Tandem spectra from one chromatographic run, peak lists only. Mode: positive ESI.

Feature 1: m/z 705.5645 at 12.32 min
Dominant [above 70% of base peak]: 703.5492,705.5654 | Minor [10-30%]: 321.2398 | Trace [below 10%]: 293.2075,313.2756,322.2442,323.2523,383.3136,384.3131,405.2999,409.3301,411.3472,427.3413,447.3091,448.3127,449.3259,450.3298,595.5322,615.4979,617.5157,618.5177,702.5376

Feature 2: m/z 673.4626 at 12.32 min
Dominant [above 70% of base peak]: 605.4781 | Major [30-70%]: 606.4811 | Trace [below 10%]: 90.9775,327.2494,355.2861,383.3167,405.2990,411.3437,439.3842,461.3617,607.4850,670.5033

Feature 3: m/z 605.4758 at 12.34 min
Dominant [above 70% of base peak]: 605.4761 | Minor [10-30%]: 327.2519,467.4104 | Trace [below 10%]: 99.0781,127.1088,155.1416,328.2578,349.2354,355.2837,356.2883,377.2565,378.2704,383.3146,405.3008,411.3467,412.3499,433.3257,439.3772,461.3568,468.4124,489.3915,490.3922

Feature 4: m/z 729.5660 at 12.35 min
Dominant [above 70% of base peak]: 729.5652 | Trace [below 10%]: 97.1011,99.0750,319.2216,320.2238,321.2385,322.2416,409.3299,411.3463,447.3120,448.3129,449.3280,473.3194,474.3327,613.4792,614.4888,621.5449,641.5140,685.4417,686.4280,726.5808,727.5477

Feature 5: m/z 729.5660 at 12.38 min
Dominant [above 70% of base peak]: 729.5652 | Minor [10-30%]: 319.2226 | Trace [below 10%]: 134.9836,265.2502,320.2267,321.2400,322.2390,323.2545,409.3309,410.3387,411.3445,437.3611,473.3281,613.4890,641.5129,643.5156,685.4355,686.4424,687.4531

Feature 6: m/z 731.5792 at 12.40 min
Dominant [above 70% of base peak]: 731.5814 | Major [30-70%]: 729.5655 | Trace [below 10%]: 293.2046,319.2260,320.2245,321.2369,322.2438,323.2510,409.3372,411.3466,412.3534,434.3410,447.3118,449.3255,473.3223,475.3397,613.4775,615.4968,641.5109,643.5362,644.5231,687.4548

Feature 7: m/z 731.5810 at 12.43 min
Dominant [above 70% of base peak]: 729.5661,731.5810 | Minor [10-30%]: 319.2212 | Trace [below 10%]: 184.0730,321.2418,411.3499,445.2884,473.3297,475.3346,613.4760,641.5115,643.5345,729.4697

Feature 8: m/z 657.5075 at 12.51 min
Dominant [above 70% of base peak]: 657.5081 | Minor [10-30%]: 547.4683 | Trace [below 10%]: 353.2688,354.2798,375.2521,377.2670,383.3178,407.3142,409.3296,548.4787,569.4683

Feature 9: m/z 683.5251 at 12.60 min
Dominant [above 70% of base peak]: 683.5237 | Major [30-70%]: 617.5135 | Minor [10-30%]: 383.3145,618.5131 | Trace [below 10%]: 381.2940,405.2815,407.3160,433.3291,545.4485,573.4880,595.4706,681.5674

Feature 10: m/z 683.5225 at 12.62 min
Dominant [above 70% of base peak]: 683.5244 | Major [30-70%]: 617.5118 | Minor [10-30%]: 618.5187 | Trace [below 10%]: 90.9778,383.3175,619.4990

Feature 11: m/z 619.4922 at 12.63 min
Dominant [above 70% of base peak]: 619.4913 | Minor [10-30%]: 477.9904,540.0002,558.0157,617.5081 | Trace [below 10%]: 475.9913,481.4103

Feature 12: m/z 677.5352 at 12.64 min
Dominant [above 70% of base peak]: 677.5354 | Minor [10-30%]: 523.4749,545.4545 | Trace [below 10%]: 155.0684,265.1793,327.2545,355.2814,421.2941,449.3165,524.4767,546.4564,675.5225

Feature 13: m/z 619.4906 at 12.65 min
Dominant [above 70% of base peak]: 619.4933 | Major [30-70%]: 540.0065,617.4606,617.5001 | Minor [10-30%]: 393.9724,413.9781,475.9930,477.9821

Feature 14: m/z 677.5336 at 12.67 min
Dominant [above 70% of base peak]: 677.5361 | Minor [10-30%]: 523.4744,545.4535,675.5192 | Trace [below 10%]: 155.0646,211.2044,239.2372,327.2550,355.2831,421.2919,449.3254,524.4771,546.4603,573.4982

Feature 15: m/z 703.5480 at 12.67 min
Dominant [above 70% of base peak]: 703.5500 | Minor [10-30%]: 549.4999,701.5311 | Trace [below 10%]: 155.0655,421.2948,449.3302,475.3386,550.4811,571.4719,572.4730,577.5179,599.4980,600.4985

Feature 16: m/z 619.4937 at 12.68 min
Dominant [above 70% of base peak]: 619.4926 | Minor [10-30%]: 477.9900,540.0059,617.4737,617.5143 | Trace [below 10%]: 355.2877,377.2696,425.3589,455.9935

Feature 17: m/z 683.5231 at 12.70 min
Dominant [above 70% of base peak]: 683.5235 | Minor [10-30%]: 405.2972 | Trace [below 10%]: 383.3136,406.3003,407.3184,427.2801,428.2845,573.4885,574.4943,595.4731,617.5142,618.5204,619.5043

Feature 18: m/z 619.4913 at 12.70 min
Dominant [above 70% of base peak]: 619.4928 | Minor [10-30%]: 540.0060,617.5067 | Trace [below 10%]: 355.2863,477.9904,509.4563

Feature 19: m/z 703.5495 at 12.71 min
Dominant [above 70% of base peak]: 703.5507 | Minor [10-30%]: 571.4708,577.5131,599.5051,701.5317 | Trace [below 10%]: 155.0650,327.2516,421.2869,475.3402,549.4886,572.4747,574.4948

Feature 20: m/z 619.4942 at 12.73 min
Dominant [above 70% of base peak]: 619.4932 | Minor [10-30%]: 397.3285,509.4574,540.0062,617.5088 | Trace [below 10%]: 355.2835,356.2878,369.3004,377.2548,391.2853,398.3375,475.9847,477.9979,541.0016,558.0187

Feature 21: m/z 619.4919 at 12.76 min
Dominant [above 70% of base peak]: 619.4931 | Major [30-70%]: 617.5126 | Minor [10-30%]: 540.0045 | Trace [below 10%]: 183.1724,313.2713,318.0259,339.2892,355.2777,391.2869,393.9743,481.4262,509.4565,558.0096

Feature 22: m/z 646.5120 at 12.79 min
Dominant [above 70% of base peak]: 646.5088 | Major [30-70%]: 643.5273 | Minor [10-30%]: 397.3321,419.3118,535.4751,644.5375

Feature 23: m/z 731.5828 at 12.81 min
Dominant [above 70% of base peak]: 731.5806 | Minor [10-30%]: 321.2359,729.5658 | Trace [below 10%]: 293.2068,411.3504,475.3419,503.3773,559.4304,560.4382,587.4724,615.5159

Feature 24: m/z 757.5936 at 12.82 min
Dominant [above 70% of base peak]: 757.5939 | Major [30-70%]: 184.0723 | Trace [below 10%]: 293.2077,321.2379,322.2531,475.3369,619.4928,641.5144,642.5276,755.5775

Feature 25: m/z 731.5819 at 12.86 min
Dominant [above 70% of base peak]: 731.5812 | Minor [10-30%]: 321.2384,729.5704 | Trace [below 10%]: 109.0976,293.2056,322.2420,323.2550,411.3476,475.3400,503.3721,559.4327,587.4576,615.4979,616.4932

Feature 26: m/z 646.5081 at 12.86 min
Dominant [above 70% of base peak]: 646.5115 | Minor [10-30%]: 369.2981,535.4753,536.4783,557.4608,558.4669,643.5280 | Trace [below 10%]: 341.2724,377.2700

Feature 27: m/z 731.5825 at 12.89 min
Dominant [above 70% of base peak]: 731.5809 | Minor [10-30%]: 321.2381 | Trace [below 10%]: 265.1769,293.2062,294.2112,295.2250,411.3473,412.3503,447.3098,475.3361,476.3380,615.4943,616.4969,643.5299,729.5651

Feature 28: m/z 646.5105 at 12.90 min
Dominant [above 70% of base peak]: 646.5112 | Minor [10-30%]: 535.4706,536.4741,557.4531 | Trace [below 10%]: 211.2014,341.2640,355.2876,363.2448,381.2955,391.2797,395.3159,403.2836,643.5321,644.5325

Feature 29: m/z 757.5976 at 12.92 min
Dominant [above 70% of base peak]: 757.5974 | Minor [10-30%]: 184.0728,321.2392 | Trace [below 10%]: 185.0726,319.2283,322.2395,323.2396,437.3610,475.3399,476.3396,587.4645,619.4915,641.5079,642.5128,755.5780

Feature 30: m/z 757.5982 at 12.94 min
Dominant [above 70% of base peak]: 757.5981 | Minor [10-30%]: 184.0717,321.2420 | Trace [below 10%]: 319.2235,322.2441,437.3597,439.3748,475.3400,613.4750,619.4908,641.5168,642.5195,755.5895

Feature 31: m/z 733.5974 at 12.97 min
Dominant [above 70% of base peak]: 733.5978 | Major [30-70%]: 731.5823 | Trace [below 10%]: 265.1777,293.2079,295.2280,321.2394,322.2411,323.2558,411.3495,412.3461,433.3304,439.3751,475.3412,476.3461,477.3555,478.3590,589.4929,615.4975,617.5134,618.5133,730.5654,731.6711

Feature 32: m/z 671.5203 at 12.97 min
Dominant [above 70% of base peak]: 671.5245 | Minor [10-30%]: 369.3004,561.4923 | Trace [below 10%]: 391.2841,407.3184,669.5505

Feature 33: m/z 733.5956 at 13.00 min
Dominant [above 70% of base peak]: 733.5963 | Major [30-70%]: 731.5807 | Trace [below 10%]: 293.2039,321.2401,322.2398,323.2553,324.2578,411.3475,412.3495,434.3351,439.3840,447.3040,475.3390,477.3512,479.3126,505.3915,533.4200,561.4479,615.4965,617.5077,669.5434,730.5681

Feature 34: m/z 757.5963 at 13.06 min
Dominant [above 70% of base peak]: 757.5966 | Major [30-70%]: 184.0716 | Trace [below 10%]: 185.0782,293.2067,319.2219,320.2311,321.2368,437.3666,438.3616,439.3765,455.2171,465.3957,475.3354,529.3892,557.4263,587.4630,633.5003,641.5114,643.5319,755.5795

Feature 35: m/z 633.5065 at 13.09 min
Dominant [above 70% of base peak]: 633.5082 | Minor [10-30%]: 439.3770 | Trace [below 10%]: 137.1308,383.3187,411.3455,461.3553,467.4103,631.5319

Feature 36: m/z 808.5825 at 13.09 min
Dominant [above 70% of base peak]: 808.5860 | Major [30-70%]: 146.9801,625.5187,749.5114,750.5132 | Minor [10-30%]: 184.0725,603.5350,626.5211,743.6188 | Trace [below 10%]: 86.0970,164.9900,465.2408,604.5383,605.5356,627.5267,671.5175,743.4550,744.6245,751.5150,805.6349

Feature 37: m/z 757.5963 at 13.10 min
Dominant [above 70% of base peak]: 184.0716 | Major [30-70%]: 757.5986 | Trace [below 10%]: 124.9976,185.0747,186.0783,319.2252,321.2411,437.3575,439.3808,440.3770,457.2289,501.3659,529.3807,573.4955,586.4438,633.5031,754.4500,755.5847

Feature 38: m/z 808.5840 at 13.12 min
Dominant [above 70% of base peak]: 808.5848 | Major [30-70%]: 146.9799,184.0717,625.5176,749.5109 | Minor [10-30%]: 603.5381,626.5231,750.5152 | Trace [below 10%]: 86.0961,125.0001,164.9905,185.0766,267.2654,465.2366,469.2684,524.3167,604.5404,605.5424,627.5240,743.6140,750.4249,751.5171

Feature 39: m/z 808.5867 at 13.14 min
Dominant [above 70% of base peak]: 146.9803,808.5861 | Major [30-70%]: 625.5177,749.5107 | Minor [10-30%]: 184.0715,603.5349,626.5215,750.5142 | Trace [below 10%]: 86.0956,147.9850,164.9895,263.2343,267.2672,465.2352,469.2660,506.3637,524.3103,604.5382,605.5421,627.5260,751.5164,752.5117

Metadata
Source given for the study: food metagenome
MS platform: maXis
Extract: ethanol-water (19:1)
Material: Pandoro
Food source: complex
Method: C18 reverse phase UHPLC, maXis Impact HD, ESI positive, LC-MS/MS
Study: GFOP - Food - Italy - Italy plate1
